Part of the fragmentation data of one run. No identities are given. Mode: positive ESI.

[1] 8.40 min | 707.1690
Peak m/z|Rel. Int.
201.1132|5
222.0798|5
223.0784|4
225.0564|4
227.0373|5
228.0304|4
250.9803|3
270.9704|4
283.0457|3
284.7806|4
286.2483|4
287.0379|3
298.0858|3
299.0789|5
301.0814|4
355.0502|4
356.0696|4
357.0721|5
358.0661|6
364.7537|3
371.1024|7
372.1022|8
374.0988|5
406.7379|5
431.0991|5
437.1771|4
447.1175|9
500.9786|3
569.9293|4
642.9814|3
669.4633|3
677.7722|5
695.4762|3
704.5193|4
705.4307|4
707.1704|100

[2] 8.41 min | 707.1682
Peak m/z|Rel. Int.
90.9747|4
148.1261|3
159.0767|2
162.8969|2
175.0548|3
193.0054|2
223.0627|2
223.0844|4
224.0659|5
225.0498|5
237.0133|3
281.0513|2
286.0306|2
288.1518|3
299.0504|3
301.0473|2
323.1499|2
350.9936|2
356.0629|2
357.0675|2
359.0236|5
361.0185|3
370.7936|2
371.0850|8
373.0955|2
375.0661|2
421.1387|2
439.9474|2
477.8489|3
487.0952|3
544.9930|2
587.2321|2
662.8181|2
668.4825|2
698.5011|3
707.1697|100

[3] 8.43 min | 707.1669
Peak m/z|Rel. Int.
190.9000|5
207.0321|4
209.0750|4
223.0614|8
228.0453|4
251.0925|4
252.9591|4
256.8132|4
272.0860|4
282.0268|3
282.8166|4
287.0143|3
297.1615|7
298.1089|4
299.0641|8
301.0595|7
341.2554|3
347.2920|3
357.0680|9
358.0711|3
360.0311|5
371.0977|9
372.9584|5
373.0945|9
374.9282|4
424.2338|4
431.0822|7
445.1175|7
446.1180|5
447.1246|6
539.0998|3
590.2836|5
643.9651|4
687.5871|6
703.6711|3
707.1716|100

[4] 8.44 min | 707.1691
Peak m/z|Rel. Int.
80.9490|5
200.0005|5
207.0312|5
261.1412|4
266.0168|6
283.0325|4
284.8021|5
287.1867|4
297.0339|5
299.0335|5
301.0530|6
314.2981|5
356.0643|7
361.0029|5
371.0981|10
371.1201|7
372.1074|11
373.9936|4
389.2061|8
409.2465|5
423.1987|4
445.1203|8
449.1107|4
481.8422|5
489.0601|6
509.0477|5
509.8712|4
609.4370|6
653.0742|6
657.5909|5
663.0483|4
677.3604|6
679.3956|4
687.5653|4
704.6732|5
707.1703|100

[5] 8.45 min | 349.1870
Peak m/z|Rel. Int.
103.0411|69
113.0561|83
157.1096|83
183.1004|66
209.1446|59
211.0050|100
211.0979|69
231.0637|59
335.2771|62
347.1599|55

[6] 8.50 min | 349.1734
Peak m/z|Rel. Int.
133.0983|100
252.8757|79
260.1910|75
333.2042|82

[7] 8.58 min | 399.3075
Peak m/z|Rel. Int.
97.0498|5
115.9629|8
169.0753|5
189.0560|6
190.8976|4
197.1111|8
352.6719|5
357.9868|5
367.9953|5
377.0572|9
378.0072|6
379.9900|8
387.0084|6
388.0069|7
394.9600|5
397.2212|8
397.2964|11
399.3038|100

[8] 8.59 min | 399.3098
Peak m/z|Rel. Int.
82.9422|7
173.0041|6
244.2581|5
284.9824|7
287.9425|8
367.9951|8
369.0036|12
377.9984|11
399.3052|100

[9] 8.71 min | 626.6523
Peak m/z|Rel. Int.
190.8992|4
229.9235|4
243.9419|4
245.9377|9
246.9250|11
394.9767|6
456.9966|7
477.9918|4
478.9888|6
541.0073|10
542.0078|8
622.0264|5
623.0313|100
624.0364|36

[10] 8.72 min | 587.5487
Peak m/z|Rel. Int.
82.9456|8
127.0714|4
162.9101|4
197.0939|7
212.0808|4
246.9237|6
248.8560|4
255.0634|4
255.1675|3
281.1485|6
284.2802|4
286.9615|5
321.1682|3
343.7730|4
393.2256|4
413.9582|6
446.7005|5
465.2863|4
526.2175|3
585.2688|3
585.4722|4
586.0405|8
587.5540|100

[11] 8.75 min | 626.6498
Peak m/z|Rel. Int.
245.9387|7
246.9222|7
287.9448|5
288.9278|6
289.9432|8
331.9525|6
332.9540|4
394.9761|5
540.0043|5
541.0123|12
559.0119|4
622.0352|6
623.0328|100
624.0353|47
625.0354|6

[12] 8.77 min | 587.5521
Peak m/z|Rel. Int.
123.0220|6
172.1761|10
181.9484|8
190.9015|6
205.0665|5
206.8978|5
245.9982|8
267.0250|5
336.2026|5
348.9760|5
399.1263|6
413.9812|9
415.2336|6
419.9814|8
476.0399|9
526.0529|8
558.0182|13
579.3659|6
585.5519|5
586.0166|7
587.5464|100

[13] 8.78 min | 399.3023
Peak m/z|Rel. Int.
115.9607|40
117.9636|43
121.0681|87
135.9723|38
147.9492|47
151.9821|49
170.0860|43
190.9124|30
204.9878|49
208.9082|30
209.1226|57
239.0878|43
242.9202|38
247.9387|89
260.9466|43
261.1309|38
265.9471|32
282.8177|43
284.7727|34
317.1037|40
328.2489|34
335.2570|30
343.3028|30
352.8239|36
354.8723|32
355.2185|36
368.0005|74
369.8414|47
378.0081|53
381.0366|36
382.4079|36
387.0145|100
395.9781|38
397.2307|51
397.2883|53
397.3382|34

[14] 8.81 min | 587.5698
Peak m/z|Rel. Int.
80.9516|36
107.9692|62
117.9670|58
125.0951|38
147.1144|51
204.1512|67
206.9110|47
219.1730|47
253.1368|53
259.1387|44
261.9470|47
295.1484|44
315.2303|38
317.0092|42
317.1086|40
324.8274|49
333.0056|60
344.7741|36
391.0291|40
393.9766|69
418.1472|38
418.7803|69
423.1132|44
426.7898|53
475.1599|56
476.1740|38
506.2741|60
521.1223|47
531.2594|60
541.5121|38
543.9443|40
550.9709|38
558.0159|67
569.2863|38
585.9674|64
586.0546|100

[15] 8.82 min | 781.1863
Peak m/z|Rel. Int.
101.0692|6
108.0857|9
190.9033|4
193.1938|6
224.0767|6
225.0396|4
225.0598|5
227.0439|7
241.1016|7
244.1548|8
245.9926|5
257.1041|5
269.9908|6
278.2277|7
284.7866|5
297.0874|5
301.0728|7
309.2194|6
355.0724|5
356.0719|5
362.0251|6
372.1074|20
375.1267|6
446.7260|8
460.6923|5
553.6868|5
564.9136|5
610.8563|6
613.0143|5
614.9604|5
619.4025|5
633.0664|5
642.4371|7
724.8408|8
769.9440|6
781.1880|100

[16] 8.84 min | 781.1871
Peak m/z|Rel. Int.
80.9479|4
173.0765|4
210.0783|4
213.0161|4
217.1054|4
224.0644|6
254.1790|6
266.9963|6
285.0084|4
297.0817|4
299.0653|4
302.8219|5
331.2045|5
341.0251|4
343.9618|5
351.1174|4
355.0711|10
361.0247|4
371.1009|18
372.0998|15
389.9005|6
394.6647|4
445.1234|5
446.1177|5
447.2948|4
448.5340|6
479.3618|7
498.9602|4
520.3458|4
521.1566|4
548.8965|4
646.4374|4
766.8216|5
778.2635|5
778.5460|6
781.1825|100

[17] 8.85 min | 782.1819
Peak m/z|Rel. Int.
173.0671|9
182.8699|8
190.9083|14
216.0671|13
233.1828|11
268.9912|15
272.9888|9
283.1306|8
287.0364|8
294.9961|9
297.0780|9
301.0965|12
311.1909|8
313.0047|11
349.1017|9
349.1698|11
354.3245|8
359.0632|9
373.0970|18
374.1285|8
432.0851|9
438.3228|18
440.7564|9
443.6927|9
452.7270|9
473.7253|8
491.0193|13
523.0958|17
532.3554|11
560.8682|9
579.5782|12
664.8149|8
766.6860|17
766.9620|9
780.0135|11
782.1873|100

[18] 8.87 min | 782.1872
Peak m/z|Rel. Int.
147.0505|6
207.0315|11
217.1158|16
239.0252|9
259.9179|9
275.8820|6
285.0079|6
286.2307|6
288.0170|7
291.2320|7
299.0598|6
300.0691|14
303.1948|6
319.1168|7
323.2518|7
325.3254|12
349.1334|6
356.0681|8
358.0551|8
364.8009|6
371.0934|11
372.0993|9
373.0575|7
373.0938|17
401.7240|7
417.1971|7
447.1226|8
450.7271|7
508.3476|10
568.8608|7
574.4471|11
723.1347|9
760.8019|9
766.6811|7
767.7841|7
782.1938|100

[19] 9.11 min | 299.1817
Peak m/z|Rel. Int.
97.0601|6
108.0850|11
109.0636|8
129.9816|7
179.1419|5
183.0906|8
185.8860|6
235.2330|6
241.1295|7
242.1159|6
253.1746|9
262.2220|6
282.3111|6
283.1739|9
297.0905|6
297.2448|7
299.1820|100

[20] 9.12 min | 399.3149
Peak m/z|Rel. Int.
115.9602|10
125.0440|8
148.9847|7
186.9647|8
205.0470|8
208.9045|5
229.0400|7
281.2803|8
295.1261|9
351.8286|10
368.0126|8
376.9940|5
381.1846|7
395.1678|5
397.1811|6
397.2885|9
397.3529|10
399.3109|100

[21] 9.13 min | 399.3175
Peak m/z|Rel. Int.
115.9661|40
123.0395|22
159.9586|19
159.9781|22
188.9062|21
232.0587|25
236.1229|31
249.1425|21
256.0777|22
261.0963|18
284.8122|25
285.9368|21
327.9630|36
342.7791|19
361.2715|30
367.9999|18
378.9821|20
380.3163|23
395.9568|23
397.2941|100

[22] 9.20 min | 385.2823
Peak m/z|Rel. Int.
83.0847|55
111.0755|75
132.9633|42
135.9691|60
137.0560|62
185.0921|57
189.0929|100
193.0825|42
218.1656|50
324.1412|67
326.0124|70
338.3416|50
339.3499|57
341.8198|60
343.2051|45
368.2270|42
383.2675|70

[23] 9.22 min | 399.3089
Peak m/z|Rel. Int.
172.0069|6
195.0983|4
233.0228|4
234.0895|4
241.0234|7
249.0495|5
268.1643|4
379.3179|4
397.2101|3
397.2942|13
399.3122|100

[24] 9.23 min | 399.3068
Peak m/z|Rel. Int.
96.9403|7
97.1055|9
115.9625|13
181.9652|8
204.0518|7
205.0688|6
237.1475|8
247.9300|6
261.0900|12
273.1391|7
293.1483|7
309.2049|12
311.9462|12
339.1820|6
341.1339|11
365.1494|10
383.2299|7
397.2818|10
397.3273|8
397.3624|6
399.3099|100

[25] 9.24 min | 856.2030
Peak m/z|Rel. Int.
173.0787|13
181.1048|12
209.1560|11
237.1102|10
247.1769|14
259.0982|15
260.1485|12
276.9649|13
279.9916|10
285.8025|12
287.0171|17
327.1819|13
349.1993|12
356.0703|23
357.0780|12
363.0419|11
368.1050|17
372.0968|13
373.1096|29
376.0815|13
403.7556|10
437.6838|11
447.1483|20
460.8731|20
516.9076|12
525.3386|14
545.3604|12
651.8559|11
662.6023|10
693.2000|11
796.0266|12
826.8799|13
846.0569|16
852.1914|11
853.6099|12
856.2053|100

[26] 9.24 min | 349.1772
Peak m/z|Rel. Int.
146.0198|85
151.1153|100
155.1841|73
234.0833|73
249.1205|52
274.1382|55
282.8272|58
303.1435|70
347.1521|55

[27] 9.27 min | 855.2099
Peak m/z|Rel. Int.
101.0722|7
101.0954|7
117.0933|10
120.9951|8
123.0478|9
151.0353|9
214.1572|12
223.0584|18
225.0463|16
286.0060|8
299.0562|7
301.0559|10
307.1503|8
313.1980|8
329.1215|8
352.2771|8
371.0866|9
372.0963|13
373.1011|27
447.1076|8
474.3076|12
516.6999|10
517.2534|9
520.3089|8
525.2478|9
577.6522|7
583.4937|12
611.4077|11
661.7848|7
683.4887|8
685.9568|9
688.8411|8
703.8067|9
851.2619|9
853.3558|10
855.2034|100

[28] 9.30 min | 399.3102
Peak m/z|Rel. Int.
74.9356|5
80.9463|5
90.9796|6
115.9587|12
117.9614|4
119.9538|5
123.0414|4
125.9842|4
133.9752|5
152.0850|7
179.0911|6
190.9054|5
193.1006|6
200.9810|5
224.1022|4
226.9085|4
232.0202|7
238.8611|4
241.9422|4
249.9856|4
257.0906|4
263.1288|5
266.9398|6
275.0089|5
287.9499|9
347.9985|4
357.0099|4
367.9965|8
377.0066|4
377.9998|23
379.0052|5
387.0114|10
388.0179|6
397.2382|8
397.2986|11
399.3102|100

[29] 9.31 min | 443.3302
Peak m/z|Rel. Int.
132.9851|7
163.0677|6
173.0945|9
196.0686|5
210.0865|5
221.1410|10
255.1112|5
274.1915|5
305.1957|5
389.2734|4
403.2518|6
414.2162|5
441.3080|7
441.3884|6
443.3323|100

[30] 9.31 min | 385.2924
Peak m/z|Rel. Int.
82.9488|11
95.0858|12
117.9796|7
123.0398|13
175.1165|8
179.0530|6
239.0854|6
268.2577|6
338.3480|11
339.3417|5
385.2956|100

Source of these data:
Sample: blank injection
